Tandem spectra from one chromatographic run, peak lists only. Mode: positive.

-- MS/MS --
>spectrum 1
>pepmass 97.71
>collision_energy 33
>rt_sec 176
#mz | norm. int.
97.80 | 100
68.94 | 2
54.96 | 2

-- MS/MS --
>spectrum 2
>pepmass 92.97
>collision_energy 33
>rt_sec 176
#mz | norm. int.
92.93 | 100
60.88 | 3
74.67 | 3

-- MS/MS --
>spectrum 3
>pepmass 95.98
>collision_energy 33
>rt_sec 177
#mz | norm. int.
95.85 | 100
94.97 | 94

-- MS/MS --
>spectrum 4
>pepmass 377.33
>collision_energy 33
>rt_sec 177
#mz | norm. int.
243.05 | 100
359.27 | 16
244.10 | 14

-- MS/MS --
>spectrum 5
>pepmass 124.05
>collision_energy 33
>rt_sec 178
#mz | norm. int.
123.87 | 100
106.94 | 22
105.90 | 8
95.94 | 4
67.76 | 2

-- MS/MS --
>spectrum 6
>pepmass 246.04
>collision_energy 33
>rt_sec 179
#mz | norm. int.
199.97 | 100
228.92 | 12
199.09 | 11
201.04 | 5

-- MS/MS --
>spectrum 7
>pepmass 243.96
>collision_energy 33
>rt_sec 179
#mz | norm. int.
198.02 | 100
226.92 | 12

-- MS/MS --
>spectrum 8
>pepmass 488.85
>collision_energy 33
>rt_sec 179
#mz | norm. int.
244.00 | 100
246.09 | 80
197.99 | 21
245.10 | 17
200.05 | 16

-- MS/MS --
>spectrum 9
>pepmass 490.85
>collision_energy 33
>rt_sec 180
#mz | norm. int.
246.06 | 100
244.10 | 56
247.05 | 49
245.13 | 47
200.01 | 21
197.94 | 8
199.04 | 8
200.91 | 6

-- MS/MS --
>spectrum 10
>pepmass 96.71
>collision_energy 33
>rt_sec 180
#mz | norm. int.
96.80 | 100
68.94 | 1

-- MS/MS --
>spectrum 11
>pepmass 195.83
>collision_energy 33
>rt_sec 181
#mz | norm. int.
177.92 | 100
163.97 | 58
177.30 | 11
162.92 | 9
150.14 | 7

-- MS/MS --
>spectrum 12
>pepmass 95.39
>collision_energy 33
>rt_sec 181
#mz | norm. int.
93.87 | 100

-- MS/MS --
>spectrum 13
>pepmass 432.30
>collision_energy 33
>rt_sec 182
#mz | norm. int.
415.41 | 100
234.18 | 22
252.14 | 20
270.06 | 15
414.51 | 5

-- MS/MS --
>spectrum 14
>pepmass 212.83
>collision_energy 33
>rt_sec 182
#mz | norm. int.
194.99 | 100
194.20 | 38
181.00 | 33
177.13 | 24
180.01 | 23
127.94 | 16
183.99 | 13
167.01 | 9
165.92 | 8
196.07 | 7
168.93 | 5
213.18 | 5
123.10 | 4
198.79 | 4

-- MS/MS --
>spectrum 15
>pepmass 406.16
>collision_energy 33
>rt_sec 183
#mz | norm. int.
209.12 | 100
227.15 | 33
374.19 | 25
167.26 | 4
389.25 | 4
150.97 | 4
226.53 | 4

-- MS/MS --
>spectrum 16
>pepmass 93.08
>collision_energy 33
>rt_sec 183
#mz | norm. int.
92.93 | 100
60.92 | 3
56.91 | 1

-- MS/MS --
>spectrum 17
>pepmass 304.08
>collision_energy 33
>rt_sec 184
#mz | norm. int.
286.82 | 100
199.22 | 20
286.02 | 5
285.37 | 5

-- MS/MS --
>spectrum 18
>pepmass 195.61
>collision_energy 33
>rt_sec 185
#mz | norm. int.
163.87 | 100
162.93 | 22
178.02 | 11
177.15 | 8
181.66 | 5

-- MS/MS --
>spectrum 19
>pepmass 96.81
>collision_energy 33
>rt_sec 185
#mz | norm. int.
96.92 | 100
95.85 | 63

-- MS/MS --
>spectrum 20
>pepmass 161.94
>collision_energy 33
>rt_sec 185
#mz | norm. int.
131.91 | 100
105.88 | 56
145.11 | 48
130.02 | 13
120.01 | 12
144.09 | 11
83.86 | 10
128.83 | 6

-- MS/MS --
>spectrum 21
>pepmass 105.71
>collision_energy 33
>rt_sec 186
#mz | norm. int.
105.95 | 100
87.84 | 7
88.99 | 4
72.95 | 3
59.85 | 2
86.95 | 2
76.96 | 1

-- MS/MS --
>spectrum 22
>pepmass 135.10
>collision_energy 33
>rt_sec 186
#mz | norm. int.
89.01 | 100
135.09 | 51
106.95 | 4

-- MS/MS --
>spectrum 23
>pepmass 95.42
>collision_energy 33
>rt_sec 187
#mz | norm. int.
94.87 | 100
95.80 | 82
94.02 | 1

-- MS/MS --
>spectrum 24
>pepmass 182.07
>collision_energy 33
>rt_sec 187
#mz | norm. int.
134.05 | 100
99.94 | 74
133.03 | 54
135.10 | 41
148.83 | 12
163.10 | 11
149.85 | 10
164.04 | 10
165.11 | 8
136.03 | 5
83.03 | 4

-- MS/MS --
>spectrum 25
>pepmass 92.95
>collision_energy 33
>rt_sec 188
#mz | norm. int.
93.33 | 100
59.99 | 1
74.93 | 1
73.88 | 1

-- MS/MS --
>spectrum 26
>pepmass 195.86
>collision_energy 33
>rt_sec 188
#mz | norm. int.
163.93 | 100
163.14 | 18
178.09 | 5
181.66 | 5
177.11 | 5

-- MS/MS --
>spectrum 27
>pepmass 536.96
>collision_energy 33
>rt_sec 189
#mz | norm. int.
519.24 | 100
375.20 | 63
343.25 | 52
281.07 | 15
518.63 | 13
503.23 | 12
357.23 | 11
505.41 | 7
298.72 | 7
504.15 | 5
301.26 | 5

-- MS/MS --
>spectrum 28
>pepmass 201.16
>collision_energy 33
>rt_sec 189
#mz | norm. int.
184.11 | 100
183.02 | 6

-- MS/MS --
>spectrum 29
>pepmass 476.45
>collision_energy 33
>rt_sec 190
#mz | norm. int.
459.37 | 100

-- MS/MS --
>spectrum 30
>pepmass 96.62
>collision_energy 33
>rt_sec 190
#mz | norm. int.
96.92 | 100
68.93 | 1

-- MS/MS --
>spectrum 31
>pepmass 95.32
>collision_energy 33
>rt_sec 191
#mz | norm. int.
94.90 | 100
93.83 | 65

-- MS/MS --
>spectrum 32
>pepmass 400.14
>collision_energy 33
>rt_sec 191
#mz | norm. int.
295.07 | 100
251.13 | 45
259.04 | 44
162.95 | 18
382.93 | 15
145.09 | 10
250.44 | 10
277.05 | 10
238.19 | 9
241.21 | 6
276.43 | 5
217.14 | 4

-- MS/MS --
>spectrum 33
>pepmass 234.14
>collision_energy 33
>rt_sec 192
#mz | norm. int.
217.10 | 100

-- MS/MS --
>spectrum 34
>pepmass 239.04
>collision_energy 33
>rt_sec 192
#mz | norm. int.
221.19 | 100
220.27 | 85
197.20 | 48
205.92 | 30
203.13 | 20
211.13 | 19
193.11 | 18
192.13 | 15
194.09 | 15
163.15 | 13
239.09 | 13
119.08 | 13
187.71 | 12
132.96 | 12

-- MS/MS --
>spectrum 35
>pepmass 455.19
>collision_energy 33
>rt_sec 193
#mz | norm. int.
239.16 | 100

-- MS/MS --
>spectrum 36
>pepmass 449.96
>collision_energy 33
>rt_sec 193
#mz | norm. int.
432.39 | 100
418.00 | 91
418.98 | 63
338.27 | 59
390.39 | 54
431.42 | 54
403.37 | 54
405.59 | 48
301.25 | 41
433.38 | 35
427.79 | 34
440.85 | 32
442.47 | 31
368.06 | 30

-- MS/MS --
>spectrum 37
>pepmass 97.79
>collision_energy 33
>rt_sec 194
#mz | norm. int.
97.92 | 100
54.84 | 3
68.98 | 2

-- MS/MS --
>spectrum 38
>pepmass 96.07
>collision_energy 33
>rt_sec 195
#mz | norm. int.
95.87 | 100
94.91 | 87

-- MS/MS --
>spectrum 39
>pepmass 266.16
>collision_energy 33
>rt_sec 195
#mz | norm. int.
230.95 | 100

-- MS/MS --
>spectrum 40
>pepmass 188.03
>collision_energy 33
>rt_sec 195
#mz | norm. int.
169.97 | 100

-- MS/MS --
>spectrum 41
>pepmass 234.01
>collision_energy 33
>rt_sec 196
#mz | norm. int.
217.14 | 100

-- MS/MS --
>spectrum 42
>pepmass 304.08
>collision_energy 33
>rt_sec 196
#mz | norm. int.
286.89 | 100
199.00 | 19

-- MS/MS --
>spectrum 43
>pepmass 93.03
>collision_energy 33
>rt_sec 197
#mz | norm. int.
92.89 | 100
91.25 | 5
75.02 | 1

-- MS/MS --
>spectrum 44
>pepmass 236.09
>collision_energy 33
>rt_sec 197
#mz | norm. int.
158.96 | 100
218.63 | 11

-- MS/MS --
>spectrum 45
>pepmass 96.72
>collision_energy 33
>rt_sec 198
#mz | norm. int.
96.92 | 100
68.80 | 1

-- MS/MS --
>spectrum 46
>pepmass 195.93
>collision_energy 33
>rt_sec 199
#mz | norm. int.
163.86 | 100
162.90 | 9
181.71 | 5
177.18 | 4

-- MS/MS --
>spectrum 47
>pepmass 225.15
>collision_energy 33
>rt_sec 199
#mz | norm. int.
207.13 | 100
123.01 | 30

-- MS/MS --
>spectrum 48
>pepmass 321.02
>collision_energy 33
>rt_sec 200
#mz | norm. int.
182.00 | 100
302.86 | 25

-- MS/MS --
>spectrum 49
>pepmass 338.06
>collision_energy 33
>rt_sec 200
#mz | norm. int.
321.20 | 100
319.16 | 38
320.28 | 30
304.88 | 22
301.33 | 17
305.95 | 10
322.70 | 9
291.14 | 7
311.26 | 6
309.08 | 6
235.89 | 6
267.20 | 5
302.49 | 4
293.19 | 4

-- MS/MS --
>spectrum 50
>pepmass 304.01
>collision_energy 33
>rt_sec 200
#mz | norm. int.
286.88 | 100
286.11 | 60
199.17 | 20
285.22 | 13

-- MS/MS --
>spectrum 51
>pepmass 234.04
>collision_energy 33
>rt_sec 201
#mz | norm. int.
217.06 | 100

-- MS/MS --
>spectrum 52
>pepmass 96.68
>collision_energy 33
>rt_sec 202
#mz | norm. int.
96.97 | 100
95.89 | 95

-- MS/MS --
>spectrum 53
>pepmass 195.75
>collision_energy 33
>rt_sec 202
#mz | norm. int.
164.08 | 100
163.20 | 27
181.75 | 5
176.97 | 4
178.00 | 4

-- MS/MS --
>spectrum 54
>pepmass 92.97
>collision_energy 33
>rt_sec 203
#mz | norm. int.
93.07 | 100
60.93 | 1
61.94 | 1
74.88 | 1

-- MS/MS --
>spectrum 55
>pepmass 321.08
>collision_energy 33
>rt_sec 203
#mz | norm. int.
182.06 | 100
303.06 | 11

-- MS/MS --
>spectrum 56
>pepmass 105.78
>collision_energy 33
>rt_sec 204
#mz | norm. int.
105.86 | 100
87.98 | 9
86.95 | 5
72.88 | 4
59.89 | 2
88.98 | 2

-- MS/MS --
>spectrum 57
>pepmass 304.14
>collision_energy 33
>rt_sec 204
#mz | norm. int.
286.85 | 100
199.04 | 17
285.67 | 6

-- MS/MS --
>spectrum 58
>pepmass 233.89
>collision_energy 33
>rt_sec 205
#mz | norm. int.
217.06 | 100

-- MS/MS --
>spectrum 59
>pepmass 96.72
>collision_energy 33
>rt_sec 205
#mz | norm. int.
96.80 | 100
95.87 | 85

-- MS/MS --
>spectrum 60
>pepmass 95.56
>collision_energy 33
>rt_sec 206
#mz | norm. int.
95.74 | 100
66.96 | 1
92.90 | 1
62.89 | 1

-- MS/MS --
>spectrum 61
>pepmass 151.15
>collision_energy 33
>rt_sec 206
#mz | norm. int.
122.95 | 100
150.98 | 25
123.95 | 17

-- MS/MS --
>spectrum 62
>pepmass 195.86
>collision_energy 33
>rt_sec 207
#mz | norm. int.
163.86 | 100
163.06 | 23
177.06 | 5
178.05 | 5
181.69 | 5

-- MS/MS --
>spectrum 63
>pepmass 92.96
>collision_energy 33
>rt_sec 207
#mz | norm. int.
92.81 | 100
60.76 | 3
90.80 | 2
74.96 | 1
73.90 | 1

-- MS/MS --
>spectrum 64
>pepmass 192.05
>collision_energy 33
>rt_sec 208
#mz | norm. int.
174.84 | 100

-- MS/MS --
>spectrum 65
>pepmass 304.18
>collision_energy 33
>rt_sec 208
#mz | norm. int.
286.91 | 100
286.31 | 23
199.19 | 20
285.14 | 9

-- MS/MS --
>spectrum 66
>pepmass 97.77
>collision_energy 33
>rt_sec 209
#mz | norm. int.
97.95 | 100
69.02 | 3
54.90 | 2

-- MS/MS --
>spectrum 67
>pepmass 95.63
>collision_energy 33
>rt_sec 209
#mz | norm. int.
95.89 | 100
94.91 | 97

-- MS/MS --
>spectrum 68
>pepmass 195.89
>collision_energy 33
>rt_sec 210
#mz | norm. int.
163.88 | 100
163.16 | 23
177.12 | 4
178.06 | 4

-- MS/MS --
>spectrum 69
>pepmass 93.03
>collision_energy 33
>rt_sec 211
#mz | norm. int.
93.02 | 100
60.88 | 3

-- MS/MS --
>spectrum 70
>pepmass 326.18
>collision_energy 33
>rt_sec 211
#mz | norm. int.
308.91 | 100
162.89 | 10
191.12 | 5

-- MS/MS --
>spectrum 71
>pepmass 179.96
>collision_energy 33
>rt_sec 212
#mz | norm. int.
163.01 | 100
132.89 | 31
134.01 | 20
162.08 | 18
131.95 | 10
147.96 | 9
161.01 | 8
151.03 | 7
146.93 | 6
180.15 | 4
134.99 | 4

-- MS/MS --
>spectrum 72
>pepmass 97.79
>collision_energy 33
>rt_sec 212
#mz | norm. int.
97.88 | 100
68.88 | 3
54.89 | 3
78.93 | 1
69.90 | 1
94.87 | 1

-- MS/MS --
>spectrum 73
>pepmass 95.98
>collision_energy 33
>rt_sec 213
#mz | norm. int.
95.81 | 100
94.92 | 64

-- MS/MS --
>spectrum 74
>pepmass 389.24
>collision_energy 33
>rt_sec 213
#mz | norm. int.
313.24 | 100
371.38 | 78
325.28 | 38
372.41 | 29
314.32 | 27
326.28 | 18
343.39 | 15
370.42 | 9
312.25 | 8
324.49 | 7
344.44 | 7

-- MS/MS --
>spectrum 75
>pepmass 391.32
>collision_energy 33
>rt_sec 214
#mz | norm. int.
372.38 | 100
314.33 | 78
326.22 | 38
313.32 | 30
373.32 | 20
344.39 | 14
315.38 | 13
327.27 | 10
325.35 | 9
343.73 | 7
149.04 | 6

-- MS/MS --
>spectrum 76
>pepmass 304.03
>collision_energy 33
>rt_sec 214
#mz | norm. int.
286.98 | 100
199.13 | 23
286.24 | 16
285.17 | 7
271.07 | 5

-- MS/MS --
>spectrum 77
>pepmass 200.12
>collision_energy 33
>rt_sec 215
#mz | norm. int.
182.12 | 100
181.17 | 5

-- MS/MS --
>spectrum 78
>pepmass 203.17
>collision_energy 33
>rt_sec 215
#mz | norm. int.
159.08 | 100
185.11 | 48
160.09 | 19
184.11 | 6

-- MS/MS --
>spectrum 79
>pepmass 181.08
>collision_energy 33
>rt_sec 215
#mz | norm. int.
133.89 | 100
132.95 | 58
134.96 | 23

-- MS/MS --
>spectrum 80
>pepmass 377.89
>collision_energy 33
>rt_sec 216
#mz | norm. int.
359.12 | 100
333.37 | 40
345.27 | 35
315.13 | 28
360.53 | 26
331.48 | 23
330.46 | 17
242.04 | 14
313.27 | 14
226.21 | 13
346.38 | 13
227.26 | 13
243.05 | 12
359.93 | 10

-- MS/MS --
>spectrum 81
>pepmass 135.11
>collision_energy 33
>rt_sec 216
#mz | norm. int.
135.06 | 100
88.89 | 2

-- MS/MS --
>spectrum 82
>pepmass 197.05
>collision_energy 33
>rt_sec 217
#mz | norm. int.
164.10 | 100
163.10 | 73
179.10 | 66
180.20 | 60
165.13 | 29
178.19 | 21
168.15 | 17
169.22 | 12
167.19 | 11
182.06 | 8
130.01 | 7
166.32 | 7
109.12 | 7
137.12 | 6

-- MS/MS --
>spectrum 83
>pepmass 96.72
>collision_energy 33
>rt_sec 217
#mz | norm. int.
96.94 | 100
95.80 | 66

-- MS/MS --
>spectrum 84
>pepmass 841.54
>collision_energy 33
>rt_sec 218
#mz | norm. int.
809.45 | 100
679.40 | 54
647.40 | 51
684.36 | 36
652.40 | 27
626.43 | 21
670.27 | 10
791.51 | 10
810.42 | 9
522.41 | 7
603.43 | 6
805.50 | 6
464.22 | 5
490.23 | 5

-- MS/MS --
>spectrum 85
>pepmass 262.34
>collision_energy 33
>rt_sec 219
#mz | norm. int.
200.16 | 100
201.25 | 13
244.30 | 12

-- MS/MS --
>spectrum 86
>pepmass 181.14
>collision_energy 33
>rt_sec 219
#mz | norm. int.
133.99 | 100
132.93 | 62
135.03 | 28
162.98 | 4

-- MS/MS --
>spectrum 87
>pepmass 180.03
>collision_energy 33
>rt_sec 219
#mz | norm. int.
133.99 | 100
132.91 | 81
163.02 | 20
135.08 | 19
132.06 | 13
161.00 | 7
162.00 | 6

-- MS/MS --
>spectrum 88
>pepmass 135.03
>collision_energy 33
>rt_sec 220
#mz | norm. int.
134.99 | 100
88.93 | 19

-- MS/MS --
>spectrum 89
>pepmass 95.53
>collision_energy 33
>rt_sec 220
#mz | norm. int.
95.79 | 100
94.93 | 99

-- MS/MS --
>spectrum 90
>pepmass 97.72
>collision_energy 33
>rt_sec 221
#mz | norm. int.
97.95 | 100
68.95 | 2
54.81 | 2

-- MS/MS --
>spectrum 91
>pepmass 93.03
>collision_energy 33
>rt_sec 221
#mz | norm. int.
92.93 | 100
73.84 | 1
64.20 | 1

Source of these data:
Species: Nicotiana tabacum
Strain: White Burley
Material: leaf
Method: LC-MS positive ion mode, Thermo LTQ
Dataset: M-CMV infected Nicotiana tabacum
Accession: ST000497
